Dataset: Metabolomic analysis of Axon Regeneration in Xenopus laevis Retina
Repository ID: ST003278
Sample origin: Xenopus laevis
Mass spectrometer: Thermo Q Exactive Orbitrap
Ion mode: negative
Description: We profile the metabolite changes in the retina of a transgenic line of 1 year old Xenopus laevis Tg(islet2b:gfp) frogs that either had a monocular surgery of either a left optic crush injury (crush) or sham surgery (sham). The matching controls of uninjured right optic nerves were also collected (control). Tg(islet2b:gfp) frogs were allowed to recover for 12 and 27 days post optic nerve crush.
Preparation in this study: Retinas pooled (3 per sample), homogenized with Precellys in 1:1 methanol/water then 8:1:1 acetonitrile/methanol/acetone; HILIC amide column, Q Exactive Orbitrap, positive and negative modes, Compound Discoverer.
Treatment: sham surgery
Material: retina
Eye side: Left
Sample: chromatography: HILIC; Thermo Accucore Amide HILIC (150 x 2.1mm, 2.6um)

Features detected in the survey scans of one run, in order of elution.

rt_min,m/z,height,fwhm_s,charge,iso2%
9.64,132.867,2.9e4,5,-,-
9.64,82.971,2.4e4,9,-,-
9.64,158.978,2.3e4,9,1,16
9.64,172.867,2.2e4,9,-,-
9.64,174.955,2.2e4,17,-,-
9.64,134.864,1.8e4,5,-,-
9.64,248.960,1.8e4,4,-,-
9.64,158.846,1.6e4,7,-,-
9.64,180.899,1.4e4,14,-,-
9.64,127.000,1.3e4,4,-,-
9.64,204.944,1.2e4,9,-,-
9.64,134.865,1.2e4,6,-,-
9.64,119.034,1.2e4,9,-,-
9.64,82.953,1.1e4,7,-,-
9.64,170.943,1.1e4,13,-,-
9.64,226.966,9.1e3,10,-,-
9.64,189.931,8.7e3,10,-,-
9.64,188.971,8.1e3,6,-,-
9.64,136.862,8.1e3,5,-,-
9.64,258.916,8.0e3,14,-,-
9.64,172.993,7.9e3,15,-,-
9.64,166.832,7.7e3,7,-,-
9.64,242.943,7.1e3,7,-,-
9.64,104.953,7.0e3,9,-,-
9.64,316.948,6.9e3,8,-,-
9.64,218.093,6.7e3,12,-,-
9.64,170.832,5.9e3,9,-,-
9.64,126.880,5.7e3,10,-,-
9.64,184.886,5.7e3,7,-,-
9.64,235.084,5.6e3,14,-,-
9.64,208.934,5.5e3,20,-,-
9.64,163.839,5.2e3,14,-,-
9.64,140.985,5.1e3,8,-,-
9.64,146.938,5.1e3,9,-,-
9.64,105.959,4.9e3,6,-,-
9.64,421.227,4.9e3,7,-,-
9.64,248.887,4.7e3,12,-,-
9.64,194.988,4.6e3,13,-,-
9.64,148.949,4.4e3,13,-,-
9.64,129.975,4.3e3,9,-,-
9.64,262.976,4.3e3,10,-,-
9.64,238.932,4.2e3,16,-,-
9.64,182.896,4.2e3,6,-,-
9.64,96.959,4.1e3,6,-,-
9.64,194.915,4.0e3,9,-,-
9.64,196.946,4.0e3,5,-,-
9.64,186.883,3.8e3,9,-,-
9.64,215.032,3.8e3,15,-,-
9.64,264.935,3.6e3,13,-,-
9.64,158.990,3.6e3,18,-,-
9.64,330.964,3.4e3,9,-,-
9.64,187.860,3.3e3,6,-,-
9.64,89.023,3.3e3,12,-,-
9.64,174.864,3.2e3,12,-,-
9.64,256.959,3.2e3,10,-,-
9.64,124.006,3.1e3,15,-,-
9.64,326.904,3.1e3,16,-,-
9.64,272.932,3.0e3,14,-,-
9.64,94.989,3.0e3,8,-,-
9.64,136.861,3.0e3,16,-,-
9.64,168.836,2.9e3,15,-,-
9.64,179.902,2.9e3,15,-,-
9.64,119.946,2.8e3,16,-,-
9.64,137.008,2.7e3,16,-,-
9.64,257.919,2.7e3,9,-,-
9.64,216.937,2.7e3,12,-,-
9.64,210.931,2.6e3,8,-,-
9.64,189.857,2.5e3,8,-,-
9.64,118.930,2.5e3,13,-,-
9.64,192.928,2.5e3,12,-,-
9.64,169.873,2.5e3,14,-,-
9.64,128.877,2.4e3,15,-,-
9.64,188.933,2.3e3,9,-,-
9.64,384.936,2.1e3,15,-,-
9.64,228.903,2.1e3,15,-,-
9.64,218.963,2.1e3,10,-,-
9.64,332.922,2.0e3,8,-,-
9.64,203.947,2.0e3,14,-,-
9.64,150.946,2.0e3,12,-,-
9.64,310.931,2.0e3,12,-,-
9.64,221.053,2.0e3,14,-,-
9.64,75.007,1.9e3,8,-,-
9.64,240.929,1.9e3,8,-,-
9.64,232.915,1.9e3,14,-,-
9.64,306.919,1.9e3,8,-,-
9.64,340.919,1.8e3,10,-,-
9.64,262.903,1.8e3,14,-,-
9.64,171.870,1.6e3,13,-,-
9.64,168.875,1.6e3,15,-,-
9.64,166.924,1.5e3,8,-,-
9.64,231.932,1.4e3,12,-,-
9.73,134.865,6.1e3,7,-,-
9.77,80.974,3.6e4,4,-,-
9.77,92.006,8.9e3,5,-,-
9.77,158.990,3.1e3,9,-,-
9.77,87.725,1.7e3,14,-,-
9.84,80.974,3.7e4,6,-,-
9.85,87.722,2.0e3,4,-,-
9.87,174.955,2.3e4,10,-,-
9.87,164.835,1.7e4,9,-,-
9.87,132.867,1.2e4,6,-,-
9.87,170.870,7.9e3,9,-,-
9.87,208.934,7.7e3,7,-,-
9.87,242.943,7.0e3,9,-,-
9.87,128.959,6.4e3,8,-,-
9.87,134.864,5.6e3,9,-,-
9.87,127.000,4.7e3,6,-,-
9.87,184.886,2.0e3,8,-,-
9.87,168.835,1.9e3,6,-,-
9.91,158.978,7.1e3,8,-,-
9.91,134.865,5.1e3,6,-,-
9.91,164.926,4.3e3,7,-,-
9.91,310.931,1.4e3,8,-,-
9.94,80.974,3.3e4,5,-,-
9.94,92.006,7.3e3,6,-,-
9.94,158.990,3.3e3,5,-,-
9.97,160.842,1.3e4,8,-,-
10.10,87.721,1.6e3,7,-,-
10.11,789.487,1.4e3,34,-,-
10.18,162.838,3.6e4,6,-,-
10.18,82.971,1.5e4,5,-,-
10.18,132.867,7.2e3,7,-,-
10.18,128.958,6.1e3,6,-,-
10.18,212.979,2.8e3,8,-,-
10.20,180.972,1.5e4,5,-,-
10.22,129.975,2.2e3,13,-,-
10.24,208.064,1.6e4,6,-,-
10.24,188.971,1.6e4,4,-,-
10.24,170.870,1.5e4,14,-,-
10.24,242.943,1.4e4,4,-,-
10.24,134.864,1.1e4,6,-,-
10.24,164.926,1.0e4,7,-,-
10.24,119.034,8.7e3,8,-,-
10.24,127.000,7.8e3,4,-,-
10.24,158.978,7.6e3,5,-,-
10.24,235.084,4.9e3,15,-,-
10.24,256.959,4.9e3,15,-,-
10.24,170.833,2.9e3,14,-,-
10.24,130.956,2.3e3,16,-,-
10.24,105.959,2.3e3,16,-,-
10.24,789.495,1.8e3,22,-,-
10.31,80.974,4.0e4,5,-,-
10.31,172.087,2.8e4,3,-,-
10.32,164.835,2.4e4,14,-,-
10.32,188.971,1.7e4,3,-,-
10.32,190.928,1.6e4,12,-,-
10.32,242.944,1.3e4,4,-,-
10.32,248.961,1.2e4,5,-,-
10.32,172.867,8.6e3,10,-,-
10.32,164.927,8.4e3,4,-,-
10.32,128.959,8.0e3,3,-,-
10.32,204.944,7.2e3,3,-,-
10.32,119.034,6.2e3,4,-,-
10.32,158.978,4.9e3,4,-,-
10.32,210.061,4.7e3,5,-,-
10.32,316.948,4.4e3,5,-,-
10.32,421.227,4.2e3,10,-,-
10.32,170.944,4.2e3,12,-,-
10.32,140.985,4.0e3,13,-,-
10.32,194.988,3.7e3,9,-,-
10.32,232.915,3.4e3,16,-,-
10.32,184.886,3.4e3,3,-,-
10.32,166.924,3.1e3,6,-,-
10.32,113.988,2.8e3,3,-,-
10.32,146.938,2.8e3,3,-,-
10.32,196.947,2.6e3,10,-,-
10.32,310.931,2.4e3,10,-,-
10.32,119.946,2.2e3,13,-,-
10.32,126.880,1.9e3,5,-,-
10.32,264.935,1.8e3,9,-,-
10.32,210.931,1.7e3,13,-,-
10.45,162.838,2.2e4,4,-,-
10.45,218.093,5.5e3,12,-,-
10.46,160.842,1.8e4,7,-,-
10.46,87.721,1.8e3,39,-,-
10.46,789.476,1.7e3,27,-,-
10.50,80.974,3.2e4,7,-,-
10.50,102.956,7.3e3,3,-,-
10.52,180.972,1.9e4,4,-,-
10.52,208.064,1.8e4,4,-,-
10.52,92.006,1.8e4,5,-,-
10.52,190.928,1.7e4,7,-,-
10.52,170.870,1.5e4,4,-,-
10.52,132.867,1.3e4,3,-,-
10.52,119.034,9.3e3,5,-,-
10.52,128.959,8.8e3,6,-,-
10.52,172.867,8.6e3,4,-,-
10.52,82.953,8.6e3,7,-,-
10.52,248.961,7.9e3,4,-,-
10.52,164.927,7.8e3,10,-,-
10.52,210.061,7.0e3,5,-,-
10.52,93.007,6.9e3,7,-,-
10.52,134.865,4.8e3,10,-,-
10.52,173.091,4.3e3,9,-,-
10.52,421.227,4.0e3,9,-,-
10.52,258.916,3.9e3,7,-,-
10.52,170.943,3.2e3,7,-,-
10.52,158.990,2.7e3,10,-,-
10.52,113.988,2.6e3,9,-,-
10.52,136.862,2.6e3,7,-,-
10.52,194.915,2.3e3,14,-,-
10.52,344.979,1.5e3,32,-,-
10.62,789.454,1.5e3,10,-,-
10.64,174.955,2.0e4,7,-,-
10.64,208.064,1.5e4,7,-,-
10.64,180.972,1.3e4,4,-,-
10.64,119.034,7.7e3,5,-,-
10.66,87.720,1.7e3,16,-,-
10.69,87.723,1.6e3,13,-,-
10.76,172.087,2.8e4,5,-,-
10.76,174.955,2.6e4,4,-,-
10.76,180.972,1.9e4,4,-,-
10.76,208.064,1.8e4,6,-,-
10.76,132.867,1.3e4,5,-,-
10.76,119.034,1.1e4,5,-,-
10.76,134.864,1.0e4,9,-,-
10.76,127.000,9.1e3,6,-,-
10.76,248.961,5.6e3,4,-,-
10.76,316.948,3.2e3,6,-,-
10.88,87.721,1.6e3,37,-,-
10.93,172.087,3.3e4,4,-,-
10.93,180.972,2.1e4,4,-,-
10.93,134.864,9.4e3,8,-,-
10.93,105.959,3.6e3,6,-,-
10.93,158.990,2.1e3,21,-,-
10.93,87.718,1.9e3,7,-,-
10.97,208.064,2.3e4,9,-,-
11.00,127.000,1.6e4,7,-,-
11.00,119.034,1.4e4,6,-,-
11.00,248.961,9.5e3,8,-,-
11.00,105.959,5.2e3,5,-,-
11.06,87.721,1.5e3,28,-,-
11.13,80.974,3.9e4,4,-,-
11.13,82.971,1.5e4,9,-,-
11.13,134.864,4.7e3,5,-,-
11.14,87.717,1.5e3,18,-,-
11.16,210.061,6.6e3,10,-,-
11.18,174.955,3.9e4,7,-,-
11.18,180.972,1.9e4,4,-,-
11.18,208.064,1.9e4,6,-,-
11.18,127.000,1.6e4,4,-,-
11.18,128.959,1.0e4,7,-,-
11.18,421.227,7.9e3,10,-,-
11.18,194.988,4.0e3,14,-,-
11.18,235.084,3.7e3,6,-,-
11.25,172.087,4.1e4,4,-,-
11.25,132.867,2.6e4,4,-,-
11.25,180.972,2.2e4,4,-,-
11.25,208.064,2.0e4,4,-,-
11.25,127.000,1.3e4,4,-,-
11.25,119.034,1.0e4,10,-,-
11.25,248.961,9.6e3,9,-,-
11.25,136.862,7.9e3,8,-,-
11.25,105.959,5.5e3,5,-,-
11.27,87.718,1.8e3,6,-,-
11.28,789.453,1.5e3,7,-,-
11.30,87.720,1.6e3,19,-,-
11.35,160.841,2.6e4,4,-,-
11.35,162.838,2.5e4,4,-,-
11.35,164.835,7.0e3,4,-,-
11.35,174.955,6.7e3,6,-,-
11.35,119.034,4.2e3,4,-,-
11.35,134.864,3.4e3,10,-,-
11.35,82.953,3.2e3,6,-,-
11.37,105.959,3.9e3,7,-,-
11.42,208.064,3.3e4,4,-,-
11.42,132.867,2.6e4,3,-,-
11.42,180.972,2.4e4,4,-,-
11.42,127.000,1.1e4,4,-,-
11.42,136.862,7.9e3,4,-,-
11.42,248.961,7.6e3,4,-,-
11.42,194.988,4.5e3,6,-,-
11.42,789.504,1.4e3,8,-,-
11.42,87.723,1.4e3,21,-,-
11.49,82.953,3.8e4,4,-,-
11.49,132.867,3.6e4,3,-,-
11.49,102.956,2.1e4,7,-,-
11.49,188.971,1.9e4,8,-,-
11.49,92.006,1.8e4,9,-,-
11.49,127.000,1.7e4,8,-,-
11.49,119.034,1.4e4,9,-,-
11.49,128.959,1.4e4,8,-,-
11.49,421.227,1.1e4,6,-,-
11.49,194.988,6.3e3,8,-,-
11.53,180.972,2.1e4,7,-,-
11.53,248.961,1.0e4,7,-,-
11.53,286.081,4.4e3,7,-,-
11.53,262.976,3.4e3,10,-,-
11.53,155.873,2.2e3,7,-,-
11.55,174.955,3.4e4,10,-,-
11.55,134.864,3.2e4,4,-,-
11.55,161.842,2.2e4,4,-,-
11.55,158.846,2.0e4,10,-,-
11.55,210.061,1.8e4,9,1,-
11.55,235.084,1.7e4,8,1,-
11.55,159.844,1.6e4,4,-,-
11.55,136.862,1.4e4,7,-,-
11.55,210.931,1.3e4,5,-,-
11.55,170.833,1.1e4,5,-,-
11.55,218.093,1.1e4,13,-,-
11.55,166.832,1.0e4,7,-,-
11.55,164.927,9.6e3,6,-,-
11.55,187.860,6.9e3,4,-,-
11.55,170.944,6.9e3,7,-,-
11.55,168.836,6.8e3,5,-,-
11.55,130.956,6.0e3,4,-,-
11.55,209.068,5.9e3,9,-,-
11.55,119.946,5.8e3,7,-,-
11.55,189.858,5.6e3,6,-,-
11.55,172.830,5.5e3,5,-,-
11.55,136.861,4.8e3,13,-,-
11.55,256.959,4.7e3,6,-,-
11.55,286.912,4.6e3,6,-,-
11.55,238.932,4.6e3,10,-,-
11.55,169.873,4.0e3,6,-,-
11.55,209.934,3.6e3,7,-,-
11.55,256.919,3.6e3,6,-,-
11.55,135.970,3.6e3,6,-,-
11.55,172.831,3.3e3,5,-,-
11.55,316.948,3.1e3,13,-,-
11.55,172.941,3.1e3,6,-,-
11.55,381.160,2.7e3,7,-,-
11.55,167.931,2.3e3,5,-,-
11.55,140.912,2.3e3,7,-,-
11.55,186.103,2.2e3,6,-,-
11.55,138.859,2.1e3,9,-,-
11.55,142.909,1.9e3,7,-,-
11.55,182.022,1.8e3,6,-,-
11.56,112.985,2.3e4,4,1,-
11.58,84.950,1.3e4,8,-,-
11.58,134.865,1.3e4,7,-,-
11.58,93.007,7.5e3,4,-,-
11.58,107.993,4.5e3,4,-,-
11.58,87.725,2.1e3,4,-,-
11.58,789.509,1.6e3,12,-,-
11.63,199.805,1.1e4,14,-,-
11.72,789.526,1.6e3,6,-,-
11.77,102.956,1.1e4,3,-,-
11.77,107.993,4.9e3,3,-,-
11.77,87.727,1.5e3,14,-,-
11.77,128.932,1.4e3,15,-,-
11.79,82.971,3.8e4,3,-,-
11.79,92.006,3.5e4,4,-,-
11.79,119.034,1.7e4,7,-,-
11.79,92.927,1.6e4,4,-,-
11.79,93.007,1.5e4,8,-,-
11.79,94.989,1.4e4,4,-,-
11.79,188.971,1.2e4,4,-,-
11.79,94.924,1.1e4,4,-,-
11.79,184.886,9.6e3,8,-,-
11.79,89.023,5.0e3,9,-,-
11.79,96.986,4.2e3,7,-,-
11.79,421.227,3.6e3,14,-,-
11.79,264.935,1.6e3,6,-,-
11.79,789.537,1.5e3,9,-,-
11.79,117.018,1.4e3,12,-,-
11.81,188.897,2.4e3,5,-,-
11.81,294.982,1.4e3,42,-,-
11.84,189.857,2.8e4,3,-,-
11.84,248.961,9.0e3,3,-,-
11.84,194.915,5.8e3,13,-,-
11.84,189.931,5.7e3,9,-,-
11.84,126.880,5.4e3,6,-,-
11.84,167.931,4.7e3,4,-,-
11.84,170.833,4.6e3,12,-,-
11.84,194.988,4.4e3,7,-,-
11.84,182.896,4.1e3,10,-,-
11.84,138.859,4.1e3,6,-,-
11.84,248.887,3.9e3,6,-,-
11.84,344.979,3.8e3,9,-,-
11.84,162.902,3.3e3,6,-,-
11.84,179.902,3.0e3,9,-,-
11.84,162.912,2.8e3,6,-,-
11.84,256.959,2.5e3,13,-,-
11.84,238.932,2.3e3,7,-,-
11.84,262.903,2.2e3,9,-,-
11.84,228.903,2.1e3,9,-,-
11.84,168.836,2.1e3,8,-,-
11.84,192.928,1.9e3,6,-,-
11.84,123.901,1.7e3,4,-,-
11.84,270.065,1.7e3,10,-,-
11.84,222.080,1.6e3,12,-,-
11.84,87.726,1.5e3,22,-,-
11.86,134.865,3.6e4,3,-,-
11.86,201.802,3.4e4,3,-,-
11.86,255.822,3.3e4,3,-,-
11.86,170.870,3.1e4,3,-,-
11.86,257.819,3.0e4,3,-,-
11.86,102.956,2.8e4,5,-,-
11.86,180.972,2.6e4,3,-,-
11.86,190.928,2.6e4,3,-,-
11.86,136.862,2.4e4,3,-,-
11.86,204.944,2.2e4,6,-,-
11.86,174.955,2.2e4,3,-,-
11.86,172.867,2.2e4,4,-,-
11.86,128.959,2.1e4,3,-,-
11.86,92.927,2.1e4,6,-,-
11.86,193.815,1.6e4,3,-,-
11.86,127.000,1.6e4,6,-,-
11.86,94.924,1.5e4,3,-,-
